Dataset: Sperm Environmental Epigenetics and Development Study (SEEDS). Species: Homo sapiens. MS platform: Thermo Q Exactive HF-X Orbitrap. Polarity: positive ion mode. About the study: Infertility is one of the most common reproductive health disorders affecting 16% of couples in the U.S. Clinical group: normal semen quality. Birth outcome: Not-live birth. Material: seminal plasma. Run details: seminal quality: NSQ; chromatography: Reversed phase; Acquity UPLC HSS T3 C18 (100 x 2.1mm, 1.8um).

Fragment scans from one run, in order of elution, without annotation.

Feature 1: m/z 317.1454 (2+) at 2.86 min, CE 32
70.0283:31 70.0653:54 72.0811:37 84.0805:34 86.0965:999 87.0997:33 110.0694:28 112.0873:30 116.0706:38 129.1014:31 158.0926:32 175.1192:243 273.1195:36 290.1463:367 291.1460:46 299.2010:39 317.1420:101 405.1747:146 423.6016:29 503.1687:31 520.1979:299 521.2051:62

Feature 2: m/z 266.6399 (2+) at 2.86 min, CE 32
70.0652:406 72.0810:408 84.0444:910 84.0805:143 86.0964:509 102.0550:363 110.0718:501 112.0872:240 115.0862:131 129.1026:186 130.0499:132 138.0914:108 157.1079:142 158.1169:146 183.1128:999 211.1093:121 253.6259:243 277.1451:187 286.1500:489 304.1628:247 339.2758:146 367.2094:437

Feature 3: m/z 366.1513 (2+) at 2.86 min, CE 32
70.0289:363 70.0652:858 84.0446:582 87.0554:156 88.0394:181 101.0712:150 102.0552:175 116.0708:530 129.1024:141 130.0506:201 138.0548:999 141.0656:239 159.0768:326 168.0651:494 185.0568:156 187.0720:190 204.0866:230 258.1456:133 307.1643:529 501.2365:208 546.2865:193 616.2462:133

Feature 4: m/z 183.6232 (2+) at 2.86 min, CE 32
69.0329:134 72.0803:134 84.0802:96 85.0281:146 104.9627:107 105.9342:206 106.9345:110 108.0803:88 120.0514:102 124.0465:149 132.9572:162 136.0755:519 137.0788:697 140.0445:154 148.0426:183 149.9612:92 150.9648:370 162.1134:480 166.0521:999 167.0692:279 201.9209:256 205.1336:139

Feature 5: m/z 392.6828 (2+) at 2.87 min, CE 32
70.0651:75 72.0812:139 84.0444:90 88.0395:81 110.0715:890 129.1026:95 133.0616:77 149.0244:115 156.0769:499 187.1087:188 207.0770:63 208.0762:121 235.1889:143 241.1328:78 267.1116:70 335.1669:281 335.6689:75 369.6787:76 392.6821:999 514.2609:64 601.2944:59 629.2875:70

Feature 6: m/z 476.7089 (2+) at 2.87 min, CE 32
72.0808:364 84.0445:470 84.0811:379 86.0968:166 101.0712:134 102.0540:89 110.0718:392 129.1022:999 130.1061:177 181.0611:175 210.1125:160 226.1199:92 227.0660:221 230.1485:116 231.1543:136 337.1519:331 355.1603:310 383.1552:88 406.1799:122 499.2050:100 517.2133:119 534.2362:184

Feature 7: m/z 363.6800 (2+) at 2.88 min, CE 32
70.0656:151 84.0444:999 101.0716:232 102.0557:158 110.0715:834 129.0659:125 130.0498:664 147.0765:699 178.1348:167 223.1547:392 241.0816:268 251.1497:490 258.1115:113 281.6403:110 290.1637:101 337.6508:172 346.1657:170 365.1953:119 434.2163:141 452.2259:201 469.2522:89 580.2875:123

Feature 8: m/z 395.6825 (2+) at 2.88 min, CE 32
72.0809:567 84.0445:460 84.0809:299 88.0397:99 101.0711:134 102.0553:193 129.1024:999 134.0449:170 181.0609:205 199.0723:128 222.1239:84 226.1199:127 227.0652:193 239.1497:254 240.1341:338 262.1393:372 337.1502:413 355.1604:435 372.1869:202 373.1721:455 383.1613:103 390.1991:233

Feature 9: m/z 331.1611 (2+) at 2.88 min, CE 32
70.0654:218 72.0809:433 84.0445:750 102.0551:704 112.0870:173 129.1026:219 130.0502:262 148.0607:216 157.1090:178 183.1129:999 201.1227:102 211.1073:144 234.6318:95 239.1503:97 241.0800:99 304.1467:129 367.2101:330 397.1832:278 415.1914:123 433.2055:188 468.2564:232 496.2518:302

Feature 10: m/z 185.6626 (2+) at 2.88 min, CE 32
58.0656:69 70.0652:230 84.0447:164 84.0810:81 85.0283:63 85.0761:186 86.0965:68 98.0601:43 98.5945:72 102.0556:54 112.1122:999 113.1157:62 126.0552:554 129.1390:267 130.1230:62 138.0553:68 144.0659:107 144.9981:62 157.0973:239 158.1181:763 171.9944:43 177.1492:49

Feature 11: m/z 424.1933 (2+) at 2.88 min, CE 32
72.0809:327 84.0445:250 84.0808:179 96.0445:105 101.0710:138 102.0550:359 124.0395:201 129.1024:540 134.0451:102 141.0659:736 159.0766:999 187.0715:615 226.1187:85 239.1501:161 240.1338:219 262.1397:291 272.1241:88 331.1612:112 372.1886:103 373.1735:160 390.1969:90 661.3159:316

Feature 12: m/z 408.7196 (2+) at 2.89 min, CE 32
70.0654:84 84.0445:169 86.0965:135 102.0549:117 112.0872:80 115.0869:45 133.0608:72 271.1637:49 279.6746:46 286.1505:67 295.1551:62 335.6846:77 344.1974:69 351.6983:159 352.2023:53 364.2140:75 391.1987:71 391.6983:59 399.7146:62 400.2068:625 400.7077:195 408.7199:999

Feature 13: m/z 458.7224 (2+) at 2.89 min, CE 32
70.0287:76 70.0653:983 72.0808:542 84.0446:122 84.0808:282 101.0710:87 110.0720:169 129.1024:755 141.0665:71 159.0766:177 187.0732:147 239.1524:82 240.1346:173 244.1307:67 262.1388:135 355.1623:93 412.1805:67 430.1940:79 458.7235:999 527.2461:68 655.3090:77 847.3818:78

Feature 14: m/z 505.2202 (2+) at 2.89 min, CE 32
72.0809:435 84.0444:393 84.0807:251 96.0447:146 101.0713:243 102.0549:345 110.0716:508 124.0397:207 129.1025:477 141.0659:759 159.0765:999 187.0716:727 226.1208:153 403.1866:298 412.1838:134 451.1817:133 457.2018:145 463.1970:364 478.2080:197 487.2110:188 496.2137:182 769.3387:173

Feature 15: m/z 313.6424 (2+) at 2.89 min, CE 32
70.0289:137 84.0444:51 84.0809:210 91.0545:111 129.1024:999 130.1056:50 136.0758:741 146.0614:51 149.0240:54 183.1125:66 186.1236:143 233.0914:151 234.0809:51 234.1429:68 243.1460:71 251.1027:768 252.1057:90 281.0487:91 299.0617:368 300.0632:114 348.1877:472 349.1938:52

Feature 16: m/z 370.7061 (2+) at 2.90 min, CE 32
84.0807:209 85.0761:299 86.0964:355 87.0554:184 110.0714:999 112.1123:516 129.1034:249 129.1385:564 155.0932:159 158.1173:108 212.0963:81 213.2072:269 242.1860:633 249.0981:129 266.1241:185 296.6452:116 305.1519:98 305.6520:112 314.1656:156 353.1843:88 362.1938:101 370.7066:837

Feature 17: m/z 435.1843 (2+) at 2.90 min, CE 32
72.0805:52 84.0446:105 84.0810:97 96.0439:43 102.0550:165 124.0400:96 129.1027:146 141.0660:297 159.0766:395 187.0710:180 240.1332:43 279.1410:45 324.0782:189 324.1632:60 342.1499:111 377.6694:46 435.1830:999 546.2913:92 550.2582:95 568.2698:94 683.2996:182 684.2898:46

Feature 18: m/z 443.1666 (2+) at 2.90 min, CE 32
84.0439:49 84.0807:79 102.0551:90 141.0660:151 159.0763:148 187.0708:96 226.1031:159 226.5960:72 260.6119:57 283.6155:203 284.1085:110 292.6210:176 350.1349:348 350.6359:99 376.6472:165 377.1477:66 385.6526:112 425.6514:51 434.1662:90 434.6574:51 443.1666:999 584.2328:73

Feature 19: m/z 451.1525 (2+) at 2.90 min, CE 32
70.0288:148 72.0808:223 84.0443:385 84.0809:523 102.0550:458 124.0395:203 129.1024:385 141.0661:645 159.0767:845 187.0713:655 262.1390:195 291.6049:153 349.1180:144 358.1211:364 375.6299:168 384.6354:237 393.6361:134 399.1499:143 433.1390:166 433.6359:135 442.1478:336 451.1524:999

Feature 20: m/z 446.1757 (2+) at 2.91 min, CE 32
84.0806:55 86.0965:51 110.0717:49 129.1029:48 156.0270:44 192.0257:41 209.0547:59 252.0951:42 324.0802:188 324.1629:97 388.6557:45 427.1664:40 435.2341:173 436.1739:64 446.1754:999 453.2430:46 550.2578:40 568.2704:232 569.2769:53 683.2856:86 736.3155:42 869.3629:119

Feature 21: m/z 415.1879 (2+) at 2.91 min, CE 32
72.0810:381 84.0445:320 84.0809:405 101.0709:152 102.0551:182 129.1024:999 134.0452:176 141.0662:269 159.0767:340 187.0714:209 226.1172:124 239.1515:123 240.1342:301 262.1397:296 337.1502:138 355.1623:189 372.1871:95 373.1725:240 390.1990:102 406.1865:179 406.6752:229 415.1891:494

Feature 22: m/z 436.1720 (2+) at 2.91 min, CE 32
84.0449:356 84.0810:346 96.0439:180 102.0553:485 124.0390:268 129.1032:487 141.0661:801 159.0766:999 160.0791:179 187.0715:468 240.1368:141 262.1380:164 324.0806:348 324.1642:135 325.0838:175 342.6519:227 343.1439:143 418.1655:161 427.1675:264 551.2594:215 569.2717:186 684.2922:399

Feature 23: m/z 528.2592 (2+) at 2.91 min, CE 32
84.0445:390 101.0712:363 102.0548:137 110.0716:472 129.1026:273 130.0493:167 147.0768:210 186.1236:99 195.0856:176 231.0969:92 234.1066:151 239.1493:91 240.1349:101 241.0825:115 369.1408:156 387.1517:110 400.1829:98 419.2262:171 519.2571:446 519.7570:249 528.2623:999 556.2841:235

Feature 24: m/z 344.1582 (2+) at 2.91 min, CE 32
55.0545:151 70.0290:61 70.0653:43 72.0809:999 73.0845:52 84.0812:89 88.0395:244 99.0554:57 110.0715:505 129.1024:113 141.0666:107 142.0505:43 159.0765:492 187.0721:64 225.1004:43 253.0926:112 429.2166:125 429.7146:72 486.7288:91 535.7327:45 544.2438:205 544.7391:124

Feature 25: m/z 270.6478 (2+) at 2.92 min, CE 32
70.0653:161 84.0445:921 86.0965:628 88.0395:66 102.0548:116 110.0714:999 112.0870:135 132.1022:144 155.0820:74 156.0773:508 191.1043:235 205.0992:142 213.0870:68 253.4574:267 255.1093:238 259.4574:69 268.1407:110 268.6510:119 270.6489:481 324.1662:282 333.1725:79 409.1921:174

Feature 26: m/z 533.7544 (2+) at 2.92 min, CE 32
84.0443:691 84.0806:371 101.0710:734 106.0500:481 116.0706:562 129.1030:456 143.0822:276 157.0618:178 161.0922:386 171.0776:324 175.0728:350 189.0873:374 193.0821:999 216.0953:183 303.1277:162 437.7253:167 481.2339:190 515.7474:201 516.2392:186 524.7626:246 659.3272:315 874.4230:184

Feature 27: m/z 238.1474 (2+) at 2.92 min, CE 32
56.0495:117 74.0601:442 84.0444:360 84.0805:304 86.0965:999 87.0993:68 129.1024:496 132.1022:109 191.0815:61 192.0892:75 198.1233:62 206.1400:86 206.6356:105 208.0688:101 212.1374:89 215.6369:77 224.0650:418 225.0450:124 230.1515:189 329.2202:76 344.1924:164 374.2409:167

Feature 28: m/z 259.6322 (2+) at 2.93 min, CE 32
70.0653:307 72.0808:344 84.0445:703 84.0809:282 85.0285:768 88.0395:329 102.0547:152 110.0716:392 112.0876:185 127.0872:256 130.0493:146 142.0866:147 152.0715:205 156.0768:211 183.9118:199 187.1084:865 227.9382:227 286.1533:243 287.1351:162 304.1619:999 324.1656:160 403.2284:182

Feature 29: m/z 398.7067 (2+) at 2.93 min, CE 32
70.0651:32 83.0603:34 84.0441:37 86.0963:57 93.0444:33 110.0714:999 111.0742:38 112.0865:36 130.0507:43 138.0659:41 147.0765:57 155.0933:87 266.1256:41 269.1316:38 334.6758:37 381.1876:73 381.6901:34 390.1952:53 398.7064:719 416.2606:40 531.2886:80 659.3513:91

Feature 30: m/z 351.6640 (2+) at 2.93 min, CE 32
84.0444:487 84.0808:222 101.0718:231 102.0547:119 110.0714:643 110.0966:155 130.0504:404 136.0757:999 147.0764:445 152.5929:123 167.1186:109 195.1156:254 240.9911:174 304.1797:183 310.1408:113 321.1528:263 321.6542:107 329.6677:236 330.1684:89 332.1732:380 333.1749:139 351.6658:156
